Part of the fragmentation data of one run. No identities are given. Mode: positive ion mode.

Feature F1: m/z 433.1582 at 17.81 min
LARGE (10-100%)	223.0266 245.0614 279.1232 320.9337 322.9906 377.1370 388.0713 415.3015
SMALL (0-10%)	211.0128 215.0358 227.0611 280.1275 335.2139 376.2886 378.1027 416.3455

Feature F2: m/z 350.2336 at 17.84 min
LARGE (10-100%)	205.2390 280.2065 290.2986 294.2878 304.3431 307.2613 308.3661 314.2816 332.3208
SMALL (0-10%)	127.0901 151.0895 166.1946 177.1947 193.1010 206.0252 222.0728 223.1821 233.1773 234.1007 235.2815 237.1637 238.2003 248.1324 265.2680 268.0239 273.1896 287.9769 291.2170 293.2425 297.2734 306.3453 315.1466 318.2820 321.3805 323.2023 340.7210

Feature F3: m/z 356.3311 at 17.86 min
LARGE (10-100%)	227.1931 311.3450 320.3214 338.1616 339.3038
SMALL (0-10%)	241.2405 256.1095 258.2365 267.0752 268.0561 269.0898 296.3511 300.3366 321.2901 324.1635 325.8728

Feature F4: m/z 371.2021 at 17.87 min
LARGE (10-100%)	158.9489 215.0156 371.1999
SMALL (0-10%)	83.0235 101.0489 164.9638 211.0338 315.0938 325.1948 326.2025 353.2143 355.0725

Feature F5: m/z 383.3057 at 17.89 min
LARGE (10-100%)	271.1169 327.1263 365.2292
SMALL (0-10%)	185.1193 253.1652 296.1598 309.2903 311.2777 323.2714 325.3203 337.2705 338.2701 347.3154 351.2923 366.2039

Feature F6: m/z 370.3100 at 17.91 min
LARGE (10-100%)	101.0607 159.0221 215.0851
SMALL (0-10%)	165.0327 183.0433 211.0537

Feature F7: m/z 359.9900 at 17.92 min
LARGE (10-100%)	116.0539 229.9748 359.9854
SMALL (0-10%)	117.0574 230.9779 239.9705

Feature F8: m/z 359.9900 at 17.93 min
LARGE (10-100%)	88.0228 116.0353 284.0229 326.9988
SMALL (0-10%)	286.9850 342.2900

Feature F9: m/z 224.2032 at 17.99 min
LARGE (10-100%)	125.1363 150.0502 152.1728 168.0796 177.9727 181.7830 206.2234 207.1350 208.0153 222.1174
SMALL (0-10%)	70.0453 103.9260 111.1151 114.0905 123.1073 127.1011 127.9729 147.0234 153.1178 165.1809 176.9470 181.0715 189.0692 197.1849

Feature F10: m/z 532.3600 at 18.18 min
LARGE (10-100%)	375.1752 431.2378 487.3009
SMALL (0-10%)	319.1126 532.3571

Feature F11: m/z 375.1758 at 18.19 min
LARGE (10-100%)	263.0496 319.1126 375.1758

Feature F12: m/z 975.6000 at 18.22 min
LARGE (10-100%)	319.0963 375.1813 376.1399 377.1469 431.2094 432.2070 433.2778 487.2752 488.2862 489.2691
SMALL (0-10%)	263.0567 264.0038 320.0906

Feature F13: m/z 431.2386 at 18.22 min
LARGE (10-100%)	263.0493 319.1121 375.1754

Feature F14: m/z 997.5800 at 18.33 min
LARGE (10-100%)	509.2942 510.3352 511.3189

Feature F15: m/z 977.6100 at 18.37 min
LARGE (10-100%)	320.0848 375.1521 376.1388 377.1571 378.1240 431.3102 432.2277 433.2428 434.1899 487.2668 488.3166 489.2840 490.3094 491.4221 921.3916
SMALL (0-10%)	264.9789 319.1141 321.1187 379.2602 435.2090 865.3805

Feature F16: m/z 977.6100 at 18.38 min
LARGE (10-100%)	375.1555 376.1214 377.1609 378.2059 431.3508 432.2415 433.2278 434.2477 487.2620 488.2914 489.2667 490.2966 491.3638 921.4558
SMALL (0-10%)	263.0171 264.0018 265.0503 319.1284 320.0504 321.0948 322.1628 379.2626 435.2256

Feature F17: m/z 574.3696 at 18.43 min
LARGE (10-100%)	375.1756 431.2378 487.3014
SMALL (0-10%)	101.0608 202.0872 207.9330 319.1061 360.1289 376.1631 377.1732 534.2414

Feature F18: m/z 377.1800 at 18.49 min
LARGE (10-100%)	320.1156 321.1179 377.1813
SMALL (0-10%)	264.0522 265.0544 319.1119

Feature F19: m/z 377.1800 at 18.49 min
LARGE (10-100%)	319.1362 320.1439 321.1162

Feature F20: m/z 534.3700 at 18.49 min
LARGE (10-100%)	375.1680 376.1792 377.1817 432.2418 433.2448 488.3045 489.3076 534.3655
SMALL (0-10%)	113.9889 131.8253 139.8639 174.0308 220.8040 431.2271 463.1972 468.2629 504.7409

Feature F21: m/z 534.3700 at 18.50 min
LARGE (10-100%)	432.2379 433.2131 487.4550 488.3352 489.2747
SMALL (0-10%)	431.2330

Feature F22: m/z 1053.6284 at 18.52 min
LARGE (10-100%)	509.3876 995.4985 997.4315 998.3485 1034.7109 1035.3807
SMALL (0-10%)	289.0867 487.2625 524.2648 539.0015 566.8481 894.6052 924.4575 994.0521 996.4781 1008.0328 1009.6357 1036.3766

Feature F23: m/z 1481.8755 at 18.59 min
LARGE (10-100%)	403.7951 957.6986 995.7429 1426.0116
SMALL (0-10%)	939.5505

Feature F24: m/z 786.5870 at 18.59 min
LARGE (10-100%)	265.2555 282.2812 375.1756 431.2381
SMALL (0-10%)	111.1177 184.0749 184.9193 247.2435 487.3020 493.8554 731.2203

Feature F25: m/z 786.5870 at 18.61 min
LARGE (10-100%)	282.2391 300.2531 487.2528
SMALL (0-10%)	247.2958 265.2756 299.3521 431.2523 768.6370

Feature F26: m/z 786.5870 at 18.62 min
LARGE (10-100%)	282.2157 300.2191 487.2837 768.6012
SMALL (0-10%)	247.2043 265.2417 299.3529 431.2164 488.3120 730.6010

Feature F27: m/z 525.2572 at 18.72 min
LARGE (10-100%)	469.1652 525.2632
SMALL (0-10%)	164.0486 181.0055 184.1597 213.2370 221.0964 363.0075 373.7158 392.4170 413.1240 432.3565 435.3396 452.4410 453.3273 454.0393 470.1867 472.3427 477.5332 481.3127 490.1327 497.4020 506.7135 507.5398 508.4432 516.0136 517.0515

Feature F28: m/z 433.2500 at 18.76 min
LARGE (10-100%)	98.9851 147.1180 210.9517 215.1447 223.0540 244.9995 279.1159 321.0313 377.0942 377.1817
SMALL (0-10%)	128.0591 149.1453 151.0168 161.1347 163.0170 189.1652 208.9544 217.7915 226.9881 321.1196 328.2706 353.6992 375.1608 376.1745 431.2275

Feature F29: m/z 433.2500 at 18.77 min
LARGE (10-100%)	320.9553 376.2016 377.1713
SMALL (0-10%)	279.0765 323.0150 375.2516

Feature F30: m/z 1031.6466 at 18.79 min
LARGE (10-100%)	919.3801 975.4506
SMALL (0-10%)	112.8994 213.9755 293.2012 388.7606 458.2889 563.2292 794.5876 958.4532 972.4159 1010.5749

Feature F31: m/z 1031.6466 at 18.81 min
LARGE (10-100%)	975.4808 976.4729
SMALL (0-10%)	529.3110 919.4459 974.5665 1013.7122 1014.6842 1015.6639

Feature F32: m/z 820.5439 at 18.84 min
LARGE (10-100%)	280.2663 375.1755 431.2383 487.2996
SMALL (0-10%)	245.2284 263.2393 319.1125

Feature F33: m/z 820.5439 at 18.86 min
LARGE (10-100%)	263.1719 280.1909 334.1815 375.1597 431.1926 487.2798
SMALL (0-10%)	245.2074 316.2438

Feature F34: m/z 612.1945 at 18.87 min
LARGE (10-100%)	215.1449 223.0539 271.2079 279.1169 335.1800 483.0416 539.1043 565.1563 595.1679
SMALL (0-10%)	163.0172 193.0431 213.1655 243.1767 260.9945 357.0723 375.1562 407.0084 555.1725 556.1714

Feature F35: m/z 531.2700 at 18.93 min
LARGE (10-100%)	431.2588 487.2675
SMALL (0-10%)	375.2278 439.8667

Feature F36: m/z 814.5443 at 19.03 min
LARGE (10-100%)	183.9593 212.1196 228.1796 327.2867 335.3557 375.2365 431.3178 447.4655 487.3888 488.3125 489.4063 495.0295 499.0827 508.5699 515.7509 520.4347 523.5198 541.1758 617.4963 629.5109 631.4753 668.5472 669.3149 698.5627 754.6006 769.0424 796.5386 797.5941
SMALL (0-10%)	210.1001 328.9392 537.1530 572.3218 595.5963 673.6552 697.6705 779.9185

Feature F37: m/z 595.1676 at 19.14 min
LARGE (10-100%)	271.1787 279.0871 335.1422 389.0060 483.0435 539.1195 565.1646
SMALL (0-10%)	215.0742 223.0045 407.0229 509.0872 539.7210

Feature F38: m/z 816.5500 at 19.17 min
LARGE (10-100%)	297.3395 307.3064 353.3227 368.6874 415.2988 432.4720 482.1088 487.3116 488.4885 489.1219 510.1035 545.4651 547.3440 563.4054 575.5211 624.0494 627.5859 631.5421 639.3337 662.3119 697.3033 700.1727 715.4275 719.8514 732.6959 757.9745 781.4031 783.5623 784.3104 798.6896 799.4954 808.6006
SMALL (0-10%)	292.9326 377.2116 723.3239 791.5092

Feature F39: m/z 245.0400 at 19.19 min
LARGE (10-100%)	182.0743 245.0387
SMALL (0-10%)	161.1341 165.0715 181.0666 197.0618 199.0324 209.0731 217.0434 227.0280

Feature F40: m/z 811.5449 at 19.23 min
LARGE (10-100%)	290.1997 325.2366 487.3181 794.5851
SMALL (0-10%)	262.2721 277.2542 289.3104 294.2202 307.2892 431.2479

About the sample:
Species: Mus musculus
Instrument: LTQ Orbitrap Velos
Preparation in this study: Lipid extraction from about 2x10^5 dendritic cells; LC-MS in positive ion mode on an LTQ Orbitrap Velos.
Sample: method: lipidomics, positive mode, LTQ Orbitrap Velos; material: dendritic cells; treatment: mock inoculum; time: 24 h
Title: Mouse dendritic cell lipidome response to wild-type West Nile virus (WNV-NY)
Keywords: omics, proteomics, West Nile virus
Repository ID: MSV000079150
